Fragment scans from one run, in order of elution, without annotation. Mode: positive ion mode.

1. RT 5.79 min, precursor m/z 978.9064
n,MZ,Int.
1,155.0462,237
2,173.0572,41
3,241.0900,73
4,281.0873,63
5,367.1257,131
6,383.0978,32
7,385.1422,47
8,401.1014,46
9,453.1675,81
10,469.1313,45
11,487.1475,49
12,539.2086,114
13,540.2128,38
14,555.1711,43
15,557.2230,69
16,625.2449,91
17,641.2164,45
18,711.2869,49
19,729.2946,67
20,797.3275,136
21,798.3255,42
22,806.3269,36
23,840.3446,51
24,849.3629,35
25,883.3615,93
26,892.3604,54
27,926.8757,42
28,978.9082,999

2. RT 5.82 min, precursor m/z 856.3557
n,MZ,Int.
1,155.0454,72
2,281.0887,121
3,295.1050,66
4,299.0963,71
5,367.1255,111
6,381.1413,134
7,382.1493,41
8,385.1382,100
9,453.1691,82
10,457.1675,37
11,467.1793,97
12,471.1783,113
13,539.2023,85
14,553.2272,110
15,554.2230,46
16,557.2198,59
17,625.2511,56
18,639.2653,42
19,643.2571,59
20,675.7712,40
21,718.2991,41
22,720.7966,43
23,725.2977,52
24,761.3132,39
25,761.8071,48
26,804.3392,56
27,853.8503,55
28,856.3553,999

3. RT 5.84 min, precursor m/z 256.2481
n,MZ,Int.
1,88.0430,133
2,102.0594,186
3,130.0936,33
4,186.1638,22
5,256.2475,999

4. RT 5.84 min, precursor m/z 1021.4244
n,MZ,Int.
1,155.0455,274
2,241.0876,50
3,281.0836,24
4,367.1259,70
5,401.1072,26
6,453.1647,57
7,469.1338,42
8,471.1826,32
9,539.2035,49
10,555.1852,31
11,625.2486,67
12,626.2496,26
13,643.2583,23
14,644.2629,33
15,711.2768,35
16,729.2834,25
17,797.3279,41
18,840.3309,30
19,840.8446,39
20,883.3633,49
21,883.8531,30
22,884.3825,24
23,892.3592,36
24,901.3787,26
25,969.4016,30
26,969.9000,35
27,970.4243,28
28,1021.4253,999

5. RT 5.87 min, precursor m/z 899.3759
n,MZ,Int.
1,155.0460,97
2,281.0826,66
3,295.1024,60
4,367.1270,87
5,381.1408,98
6,385.1382,71
7,453.1668,61
8,467.1837,126
9,471.1829,55
10,539.2023,34
11,553.2253,122
12,554.2305,33
13,557.2170,60
14,625.2451,55
15,639.2594,111
16,643.2570,33
17,725.2990,48
18,761.3108,47
19,763.3054,42
20,763.8180,45
21,804.3307,34
22,804.8239,38
23,806.3268,40
24,812.3447,32
25,896.3684,55
26,896.8557,38
27,897.3739,40
28,899.3741,999

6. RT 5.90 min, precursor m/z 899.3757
n,MZ,Int.
1,155.0459,80
2,281.0846,41
3,295.0998,70
4,367.1295,93
5,381.1393,98
6,385.1396,72
7,467.1838,100
8,539.2032,69
9,553.2295,74
10,557.2188,64
11,558.2311,34
12,625.2452,43
13,639.2603,59
14,711.2769,47
15,718.3008,31
16,725.3002,35
17,761.3195,37
18,762.8110,42
19,804.3373,39
20,806.3336,45
21,806.8579,31
22,815.3381,48
23,849.3444,44
24,896.3710,36
25,896.8829,34
26,897.3659,36
27,897.4922,36
28,899.3752,999

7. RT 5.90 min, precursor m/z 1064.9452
n,MZ,Int.
1,155.0459,134
2,367.1280,110
3,385.1384,60
4,401.1025,71
5,453.1643,152
6,539.2130,97
7,557.2322,57
8,625.2520,91
9,729.3054,64
10,883.3427,58
11,926.8766,50
12,1064.9401,999

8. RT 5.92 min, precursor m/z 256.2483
n,MZ,Int.
1,85.0677,27
2,88.0432,72
3,102.0595,125
4,111.0502,25
5,130.0941,31
6,158.1285,30
7,172.1466,27
8,256.2474,999

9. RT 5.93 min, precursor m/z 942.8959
n,MZ,Int.
1,155.0455,89
2,281.0863,48
3,295.1002,63
4,299.0976,45
5,367.1273,77
6,381.1428,114
7,382.1438,43
8,385.1360,41
9,453.1624,39
10,467.1887,84
11,471.1782,66
12,539.2008,43
13,553.2264,104
14,557.2219,68
15,625.2428,35
16,639.2704,53
17,640.2722,34
18,718.2911,33
19,725.2980,80
20,761.3128,37
21,804.8288,65
22,811.3303,35
23,815.3373,41
24,847.3438,51
25,849.3541,37
26,897.3948,37
27,901.3925,47
28,942.8959,999

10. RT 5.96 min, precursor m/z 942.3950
n,MZ,Int.
1,155.0482,51
2,195.0421,38
3,281.0852,74
4,367.1339,46
5,381.1422,50
6,385.1397,46
7,453.1694,68
8,467.1847,115
9,471.1831,51
10,539.2143,38
11,554.2391,40
12,557.2189,100
13,639.2651,76
14,643.2523,50
15,711.2755,39
16,725.3038,49
17,815.3475,58
18,849.8524,52
19,942.3948,999

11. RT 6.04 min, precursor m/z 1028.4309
n,MZ,Int.
1,155.0465,228
2,367.1272,138
3,381.1443,76
4,453.1761,91
5,468.1860,112
6,553.2271,77
7,557.2164,88
8,643.2692,87
9,729.2895,69
10,797.3087,73
11,847.3575,97
12,1026.4326,70
13,1028.4297,999

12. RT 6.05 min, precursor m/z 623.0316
n,MZ,Int.
1,125.9635,51
2,269.9224,56
3,287.9353,51
4,289.9303,79
5,290.9147,49
6,291.9252,48
7,329.9472,50
8,331.9425,151
9,333.9380,46
10,351.9511,112
11,353.9442,49
12,373.9544,43
13,393.9631,267
14,395.9597,51
15,413.9696,165
16,415.9663,148
17,455.9825,204
18,457.9791,69
19,475.9890,250
20,477.9851,400
21,540.0032,999
22,541.0067,90
23,558.0149,343
24,623.0311,761

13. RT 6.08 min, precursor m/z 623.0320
n,MZ,Int.
1,125.9638,46
2,269.9223,48
3,287.9342,57
4,289.9301,87
5,290.9147,43
6,291.9244,51
7,311.9353,40
8,329.9467,51
9,331.9434,143
10,333.9393,48
11,351.9503,104
12,353.9453,44
13,373.9565,57
14,393.9626,261
15,395.9587,44
16,413.9702,140
17,415.9658,149
18,455.9823,198
19,457.9789,69
20,475.9890,252
21,477.9844,394
22,478.9829,40
23,540.0039,999
24,541.0059,98
25,558.0154,345
26,623.0317,800

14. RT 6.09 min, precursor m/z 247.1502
n,MZ,Int.
1,98.0307,64
2,107.0307,87
3,120.0523,77
4,124.0588,999
5,148.0617,217
6,154.0492,225

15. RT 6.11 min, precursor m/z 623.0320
n,MZ,Int.
1,125.9633,45
2,269.9223,51
3,287.9346,53
4,289.9306,76
5,290.9146,46
6,311.9364,48
7,329.9482,47
8,331.9428,139
9,351.9498,89
10,353.9454,48
11,373.9548,50
12,393.9637,253
13,395.9612,44
14,413.9705,176
15,415.9660,131
16,455.9831,207
17,457.9790,68
18,475.9901,235
19,477.9850,379
20,478.9839,48
21,540.0043,999
22,541.0060,98
23,558.0148,362
24,623.0322,809

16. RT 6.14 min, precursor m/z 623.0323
n,MZ,Int.
1,125.9638,42
2,287.9348,44
3,289.9304,90
4,290.9145,49
5,291.9252,51
6,309.9399,42
7,311.9360,43
8,329.9467,54
9,331.9430,172
10,333.9396,45
11,351.9487,94
12,353.9467,63
13,373.9556,44
14,393.9632,269
15,395.9579,48
16,413.9707,175
17,415.9655,134
18,455.9827,219
19,457.9780,50
20,475.9898,262
21,477.9853,404
22,540.0038,999
23,541.0054,91
24,558.0146,321
25,623.0321,792

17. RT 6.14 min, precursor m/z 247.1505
n,MZ,Int.
1,83.0263,60
2,98.0285,112
3,107.0294,61
4,120.0527,236
5,124.0588,999
6,148.0621,176
7,154.0481,217
8,165.0907,128

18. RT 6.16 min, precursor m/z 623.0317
n,MZ,Int.
1,125.9637,54
2,245.9216,45
3,247.9179,41
4,269.9220,45
5,287.9350,45
6,289.9318,77
7,290.9133,53
8,311.9366,49
9,331.9426,136
10,333.9380,45
11,351.9520,91
12,353.9460,45
13,373.9555,45
14,393.9629,240
15,395.9605,45
16,413.9709,147
17,415.9659,125
18,455.9817,222
19,457.9772,56
20,475.9891,237
21,477.9853,395
22,540.0037,999
23,541.0052,80
24,558.0148,326
25,623.0314,824

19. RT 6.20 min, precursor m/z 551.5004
n,MZ,Int.
1,73.0110,67
2,81.0349,51
3,85.0667,61
4,95.0548,53
5,109.0695,47
6,167.0339,84
7,207.0144,74
8,223.0455,999
9,224.0459,99
10,225.0270,634
11,226.0259,103
12,227.0029,113
13,266.9879,180
14,281.0414,143
15,284.9955,571
16,285.9932,107
17,286.9919,53
18,297.0666,73
19,299.0491,737
20,300.0494,161
21,301.0436,87
22,355.0600,953
23,356.0592,224
24,357.0535,51
25,371.0904,101
26,372.0923,87
27,373.0730,78
28,551.5004,235

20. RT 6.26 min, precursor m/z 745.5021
n,MZ,Int.
1,194.9825,999
2,195.9874,44
3,551.4999,127
4,552.5052,70
5,573.4824,46
6,745.5078,195

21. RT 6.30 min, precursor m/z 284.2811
n,MZ,Int.
1,88.0422,48
2,95.0544,20
3,97.0696,12
4,102.0607,104
5,109.0721,19
6,116.0779,25
7,121.0741,14
8,130.0970,22
9,144.1121,13
10,158.1280,16
11,172.1436,28
12,186.1657,14
13,200.1798,17
14,214.1978,15
15,240.2536,13
16,284.2803,999

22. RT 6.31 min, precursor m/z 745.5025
n,MZ,Int.
1,194.9824,999
2,195.9854,42
3,551.5015,139
4,552.5045,82
5,573.4836,41
6,745.5060,154

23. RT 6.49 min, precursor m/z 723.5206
n,MZ,Int.
1,95.0539,71
2,97.0693,57
3,109.0727,72
4,137.1061,41
5,299.2464,72
6,327.2768,44
7,537.4868,74
8,551.5001,999
9,552.5048,501
10,553.5034,101

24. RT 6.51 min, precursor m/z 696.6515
n,MZ,Int.
1,311.2830,999
2,312.2851,164
3,523.4672,310
4,524.4748,126
5,696.6525,130

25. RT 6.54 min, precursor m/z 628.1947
n,MZ,Int.
1,73.0100,63
2,91.0252,54
3,149.0178,48
4,167.0297,68
5,223.0455,477
6,224.0460,114
7,225.0242,351
8,266.9828,138
9,268.9625,47
10,281.0370,104
11,284.9969,443
12,285.9937,99
13,286.9950,51
14,297.0677,67
15,299.0495,472
16,300.0500,164
17,301.0500,82
18,303.0093,76
19,355.0604,999
20,356.0612,430
21,357.0576,172
22,359.0184,303
23,360.0189,111
24,361.0187,78
25,371.0917,172
26,372.0919,60
27,429.0813,86
28,625.0349,85

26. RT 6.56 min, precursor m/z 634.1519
n,MZ,Int.
1,223.0459,122
2,224.0471,43
3,225.0419,87
4,226.0291,35
5,227.0217,83
6,268.9795,54
7,282.0380,44
8,284.9958,42
9,285.9964,44
10,286.9917,57
11,287.9964,35
12,299.0519,51
13,300.0520,53
14,301.0476,103
15,302.0451,70
16,303.0486,44
17,355.0579,44
18,356.0595,128
19,357.0572,137
20,358.0586,142
21,359.0543,48
22,360.0197,54
23,361.0185,66
24,363.0194,31
25,372.0981,36
26,373.0886,37
27,374.0804,32
28,634.1505,999

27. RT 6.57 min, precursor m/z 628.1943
n,MZ,Int.
1,73.0117,140
2,91.0244,76
3,149.0195,113
4,167.0318,59
5,207.0126,96
6,223.0451,494
7,224.0470,147
8,225.0259,350
9,226.0249,67
10,266.9828,117
11,281.0383,160
12,284.9962,528
13,285.9955,161
14,286.9930,101
15,297.0688,67
16,299.0483,585
17,300.0504,190
18,301.0470,83
19,303.0056,91
20,355.0607,999
21,356.0609,493
22,357.0608,293
23,359.0190,292
24,360.0208,78
25,371.0916,188
26,372.0933,67
27,429.0817,59
28,625.0327,124

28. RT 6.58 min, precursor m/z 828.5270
n,MZ,Int.
1,162.0531,349
2,271.2162,51
3,495.4370,999
4,496.4404,344
5,497.4401,45

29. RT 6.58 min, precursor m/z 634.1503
n,MZ,Int.
1,223.0455,121
2,224.0474,132
3,225.0266,57
4,226.0281,49
5,227.0219,72
6,283.2518,50
7,285.9925,61
8,286.9920,54
9,287.9983,110
10,299.0494,56
11,300.0494,67
12,301.0442,79
13,302.0493,93
14,356.0608,129
15,357.0583,269
16,358.0596,138
17,359.0594,118
18,361.0133,47
19,372.0985,47
20,634.1509,999

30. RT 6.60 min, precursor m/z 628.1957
n,MZ,Int.
1,73.0111,136
2,149.0194,100
3,167.0301,65
4,223.0459,521
5,224.0466,111
6,225.0259,454
7,266.9848,105
8,281.0351,206
9,283.2510,102
10,284.9960,586
11,285.9953,157
12,286.9922,137
13,299.0493,640
14,300.0490,221
15,301.0456,176
16,303.0078,79
17,341.0073,78
18,355.0605,999
19,356.0626,361
20,357.0590,251
21,358.0566,81
22,359.0204,299
23,360.0204,96
24,361.0146,60
25,371.0920,166
26,429.0835,81
27,430.0861,62
28,625.0346,105

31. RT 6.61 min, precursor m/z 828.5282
n,MZ,Int.
1,162.0540,292
2,283.0038,66
3,495.4379,999
4,496.4409,276
5,497.4442,86
6,767.4799,55

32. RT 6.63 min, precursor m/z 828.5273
n,MZ,Int.
1,162.0528,313
2,285.2291,62
3,495.4379,999
4,496.4408,402
5,497.4420,90
6,767.4785,50

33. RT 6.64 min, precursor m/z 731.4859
n,MZ,Int.
1,194.9825,999
2,537.4860,185
3,538.4871,70
4,731.4917,106

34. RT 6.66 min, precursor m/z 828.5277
n,MZ,Int.
1,97.0663,43
2,162.0525,339
3,285.2312,83
4,495.4365,999
5,496.4387,323
6,497.4412,71
7,551.4998,42
8,767.4864,67

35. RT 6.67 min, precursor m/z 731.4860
n,MZ,Int.
1,194.9826,999
2,195.9862,52
3,537.4841,170
4,538.4913,62
5,728.4960,44
6,731.4857,105

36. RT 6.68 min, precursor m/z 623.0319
n,MZ,Int.
1,125.9636,48
2,269.9230,57
3,287.9329,49
4,289.9296,94
5,290.9146,49
6,291.9253,50
7,309.9395,41
8,311.9352,52
9,329.9485,58
10,331.9435,158
11,333.9393,49
12,351.9504,94
13,353.9470,52
14,373.9568,50
15,391.9671,47
16,393.9628,275
17,395.9592,53
18,413.9699,164
19,415.9661,149
20,455.9820,241
21,457.9778,75
22,475.9888,261
23,477.9853,416
24,540.0035,999
25,541.0059,101
26,558.0145,319
27,623.0316,828

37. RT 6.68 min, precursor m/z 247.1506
n,MZ,Int.
1,70.0286,41
2,83.0257,65
3,107.0305,84
4,120.0512,125
5,124.0591,999
6,125.0625,56
7,148.0620,261
8,154.0490,136
9,165.0900,59

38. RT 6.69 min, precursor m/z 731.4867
n,MZ,Int.
1,176.9753,44
2,194.9823,999
3,537.4858,163
4,538.4872,75
5,559.4719,51
6,731.4901,142

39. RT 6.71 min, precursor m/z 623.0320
n,MZ,Int.
1,125.9638,43
2,269.9218,60
3,287.9352,55
4,289.9301,81
5,290.9145,53
6,291.9258,44
7,329.9481,58
8,331.9424,125
9,333.9388,52
10,351.9507,110
11,352.9355,41
12,353.9464,46
13,393.9628,276
14,413.9691,193
15,415.9661,153
16,455.9821,227
17,457.9784,65
18,475.9897,252
19,477.9849,407
20,478.9828,44
21,540.0038,999
22,541.0067,87
23,558.0139,358
24,623.0316,802

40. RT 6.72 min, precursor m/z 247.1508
n,MZ,Int.
1,107.0298,54
2,120.0529,152
3,124.0589,999
4,148.0614,282
5,149.0649,50
6,154.0491,91
7,165.0897,40

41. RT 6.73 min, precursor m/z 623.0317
n,MZ,Int.
1,125.9638,45
2,269.9213,53
3,287.9338,42
4,289.9294,89
5,290.9128,57
6,291.9266,46
7,329.9480,44
8,331.9431,137
9,351.9503,100
10,353.9467,48
11,373.9555,53
12,391.9696,42
13,393.9631,281
14,413.9705,165
15,415.9653,143
16,455.9827,222
17,457.9793,81
18,475.9891,236
19,477.9846,411
20,478.9818,43
21,540.0034,999
22,541.0062,97
23,558.0147,339
24,623.0308,864

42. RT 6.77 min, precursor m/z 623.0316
n,MZ,Int.
1,269.9227,45
2,289.9297,68
3,291.9248,42
4,331.9427,123
5,351.9500,77
6,353.9438,49
7,393.9621,199
8,395.9595,44
9,413.9697,147
10,415.9659,131
11,455.9818,197
12,457.9792,57
13,475.9894,218
14,477.9850,352
15,540.0037,999
16,541.0071,87
17,558.0148,309
18,623.0321,839

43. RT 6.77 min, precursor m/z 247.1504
n,MZ,Int.
1,83.0273,72
2,107.0302,116
3,120.0519,112
4,124.0588,999
5,125.0630,91
6,148.0611,195
7,154.0488,81
8,165.0905,75

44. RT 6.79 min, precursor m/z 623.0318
n,MZ,Int.
1,269.9216,54
2,287.9347,49
3,289.9311,64
4,311.9359,41
5,329.9468,46
6,331.9439,115
7,351.9501,81
8,353.9450,53
9,393.9633,235
10,395.9575,41
11,413.9702,154
12,415.9663,114
13,455.9824,205
14,457.9786,54
15,475.9888,220
16,477.9851,376
17,540.0039,999
18,541.0055,88
19,558.0144,323
20,623.0319,806

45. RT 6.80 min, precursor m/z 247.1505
n,MZ,Int.
1,107.0300,130
2,120.0528,96
3,124.0595,999
4,125.0614,58
5,148.0626,201
6,154.0504,86

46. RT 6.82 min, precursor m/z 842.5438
n,MZ,Int.
1,162.0522,343
2,285.2289,55
3,299.2458,67
4,509.4532,999
5,510.4566,378
6,511.4590,70

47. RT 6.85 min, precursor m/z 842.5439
n,MZ,Int.
1,162.0522,349
2,285.2293,65
3,299.2449,56
4,509.4531,999
5,510.4567,374
6,511.4598,64

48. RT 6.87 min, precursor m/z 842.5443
n,MZ,Int.
1,162.0523,384
2,285.2286,76
3,299.2460,68
4,509.4530,999
5,510.4567,376
6,511.4609,70
7,842.5439,42

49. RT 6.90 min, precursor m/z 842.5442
n,MZ,Int.
1,162.0525,350
2,285.2298,57
3,299.2460,60
4,509.4530,999
5,510.4574,367
6,511.4585,59

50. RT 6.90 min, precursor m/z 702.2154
n,MZ,Int.
1,73.0116,99
2,149.0189,84
3,167.0323,105
4,223.0457,427
5,224.0463,95
6,225.0258,214
7,266.9850,98
8,281.0362,128
9,284.9954,363
10,285.9983,85
11,286.9938,59
12,297.0684,109
13,299.0491,533
14,300.0504,119
15,301.0490,90
16,341.0081,136
17,355.0600,999
18,356.0603,411
19,357.0573,187
20,359.0186,542
21,360.0188,200
22,361.0182,120
23,371.0917,190
24,372.0929,106
25,373.0709,65
26,429.0847,193
27,430.0794,90
28,431.0822,60

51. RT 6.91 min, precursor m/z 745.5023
n,MZ,Int.
1,194.9822,999
2,551.5006,173
3,745.5046,141

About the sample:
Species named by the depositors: Skin microbe isolates
MS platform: impact HD
Study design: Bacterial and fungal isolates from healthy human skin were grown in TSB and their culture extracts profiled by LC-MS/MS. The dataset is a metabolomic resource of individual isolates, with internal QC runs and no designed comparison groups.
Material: culture extract of skin isolate
Extract: SPE HLB, 100% MeOH elution
Medium: TSB
Setting: human skin isolate
Dataset: Human Skin Microbiome Isolates
